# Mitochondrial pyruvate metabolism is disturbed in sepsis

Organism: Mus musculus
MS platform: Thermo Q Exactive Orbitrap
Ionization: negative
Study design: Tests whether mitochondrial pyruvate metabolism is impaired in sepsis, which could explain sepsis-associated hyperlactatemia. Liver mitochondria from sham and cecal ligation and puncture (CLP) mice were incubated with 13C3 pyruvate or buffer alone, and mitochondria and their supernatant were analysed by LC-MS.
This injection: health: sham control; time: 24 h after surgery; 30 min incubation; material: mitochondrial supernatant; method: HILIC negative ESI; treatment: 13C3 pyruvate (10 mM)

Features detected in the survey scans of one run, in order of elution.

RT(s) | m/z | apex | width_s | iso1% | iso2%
2101 | 202.026 | 2.7e6 | 20 | - | -
2101 | 399.978 | 7.5e5 | 80 | - | -
2101 | 269.012 | 7.4e5 | 19 | 13 | 21
2104 | 481.982 | 4.3e5 | 54 | - | -
2104 | 343.035 | 4.0e5 | 16 | 25 | 30
2106 | 130.944 | 7.5e6 | 43 | - | -
2107 | 236.991 | 3.6e5 | 21 | - | -
2107 | 299.004 | 4.6e6 | 31 | 9 | -
2107 | 381.007 | 1.0e6 | 27 | - | -
2108 | 116.928 | 3.4e6 | 2 | - | -
2108 | 359.012 | 6.5e5 | 18 | - | -
2108 | 398.980 | 5.5e5 | 74 | - | -
2108 | 284.989 | 4.8e5 | 37 | - | -
2109 | 232.975 | 8.4e6 | 8 | - | -
2110 | 303.985 | 3.4e5 | 28 | - | -
2111 | 189.979 | 1.2e6 | 34 | - | -
2111 | 335.973 | 3.6e5 | 20 | - | -
2112 | 345.995 | 3.3e5 | 27 | - | -
2112 | 235.998 | 1.6e6 | 24 | 7 | -
2112 | 220.995 | 7.4e5 | 35 | - | -
2112 | 189.008 | 7.4e5 | 27 | - | -
2112 | 376.986 | 4.3e5 | 20 | - | -
2113 | 158.939 | 4.5e6 | 10 | - | -
2113 | 202.987 | 2.4e6 | 37 | 5 | -
2113 | 374.990 | 8.6e5 | 24 | - | -
2114 | 377.983 | 3.3e5 | 23 | - | -
2115 | 263.993 | 4.9e6 | 26 | - | -
2115 | 221.983 | 3.2e6 | 27 | 6 | -
2115 | 314.977 | 1.1e6 | 31 | - | -
2115 | 230.979 | 8.2e5 | 28 | - | -
2115 | 235.962 | 3.9e5 | 24 | - | -
2116 | 231.978 | 9.3e5 | 30 | - | -
2116 | 261.997 | 3.1e5 | 24 | - | -
2118 | 394.959 | 3.5e5 | 43 | - | -
2118 | 474.967 | 3.3e5 | 31 | - | -
2118 | 249.977 | 3.3e6 | 28 | - | -
2118 | 207.967 | 1.8e6 | 28 | 5 | -
2118 | 291.987 | 9.9e5 | 28 | 12 | -
2118 | 390.963 | 5.0e5 | 22 | - | -
2118 | 264.996 | 3.6e5 | 19 | 27 | -
2119 | 99.009 | 6.8e5 | 5 | - | -
2119 | 233.975 | 3.7e5 | 26 | - | -
2119 | 103.920 | 3.5e5 | 26 | - | -
2120 | 201.957 | 4.9e5 | 34 | - | -
2120 | 383.939 | 3.3e5 | 33 | - | -
2121 | 393.961 | 1.2e6 | 53 | 11 | -
2121 | 189.957 | 3.2e5 | 28 | - | -
2121 | 392.963 | 9.5e5 | 41 | - | -
2121 | 475.965 | 3.2e5 | 38 | - | -
2123 | 218.959 | 5.7e5 | 28 | - | -
2124 | 158.939 | 4.9e6 | 13 | - | -
2124 | 233.978 | 8.7e5 | 28 | 21 | -
2124 | 268.941 | 4.2e5 | 35 | - | -
2133 | 158.939 | 4.7e6 | 13 | - | -
2140 | 113.024 | 1.5e6 | 10 | - | -
2156 | 113.024 | 1.7e6 | 11 | - | -
2162 | 116.928 | 6.2e6 | 53 | - | -
2162 | 119.035 | 1.4e6 | 21 | - | -
2166 | 116.928 | 6.6e6 | 5 | - | -
2167 | 113.024 | 1.6e6 | 15 | - | -
2170 | 116.928 | 6.8e6 | 5 | - | -
2178 | 116.928 | 7.5e6 | 6 | - | -
2178 | 119.035 | 1.1e6 | 6 | - | -
2182 | 116.928 | 6.8e6 | 2 | - | -
2184 | 235.978 | 9.4e5 | 2 | - | -
2188 | 158.939 | 3.7e6 | 39 | - | -
2188 | 271.939 | 2.0e6 | 63 | - | -
2188 | 119.035 | 1.3e6 | 11 | - | -
2190 | 116.928 | 8.7e6 | 10 | - | -
2190 | 130.944 | 6.0e6 | 6 | - | -
2193 | 119.035 | 1.2e6 | 6 | - | -
2200 | 116.928 | 8.8e6 | 2 | - | -
2205 | 100.934 | 3.8e6 | 21 | - | -
2206 | 116.928 | 9.0e6 | 7 | - | -
2206 | 130.944 | 5.9e6 | 9 | - | -
2206 | 119.035 | 1.5e6 | 11 | - | -
2211 | 130.944 | 5.5e6 | 8 | - | -
2213 | 116.928 | 8.8e6 | 6 | - | -
2216 | 116.928 | 9.2e6 | 3 | - | -
2216 | 130.944 | 5.6e6 | 4 | - | -
2217 | 235.978 | 9.0e5 | 4 | - | -
